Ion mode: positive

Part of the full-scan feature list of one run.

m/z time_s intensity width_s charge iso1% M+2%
154.987 501 4.8e1 5 - - -
158.000 503 8.8e1 4 - - -
228.193 505 4.3e1 5 - - -
186.957 519 1.0e2 87 - - -
158.003 519 9.7e1 39 - - -
151.952 521 4.4e1 7 - - -
154.990 527 4.4e1 8 - - -
675.265 530 5.8e1 8 - - -
675.276 531 5.5e1 13 - - -
487.095 534 1.1e2 21 - - -
419.226 534 1.0e2 10 - - -
490.235 534 5.2e1 6 - - -
369.169 534 1.3e2 13 - - -
795.333 534 8.9e1 3 1 45 60
147.066 534 6.0e1 12 - - -
321.039 534 4.3e1 3 - - -
486.096 535 1.4e2 17 - - -
425.135 535 1.2e2 17 1 27 -
827.273 535 1.0e2 4 1 41 26
489.098 535 5.5e1 9 - - -
489.234 535 1.5e2 9 - - -
409.163 535 1.4e2 22 1 17 8
281.101 535 1.4e2 17 - - -
826.270 535 9.9e1 8 - - -
811.312 535 4.7e1 10 - - -
488.263 536 8.8e1 16 - - -
366.040 536 5.8e1 8 - - -
130.967 537 8.7e1 100 - - -
432.237 539 1.5e2 37 1 29 -
158.001 542 8.2e1 3 - - -
489.093 542 4.3e1 5 - - -
419.230 543 9.0e1 9 - - -
792.393 544 5.8e1 9 - - -
467.223 545 5.4e1 8 - - -
489.242 547 6.7e1 9 - - -
419.225 547 8.7e1 13 - - -
488.258 551 7.3e1 6 - - -
288.288 553 6.0e1 10 - - -
151.951 553 4.6e1 19 - - -
791.383 553 7.8e1 15 - - -
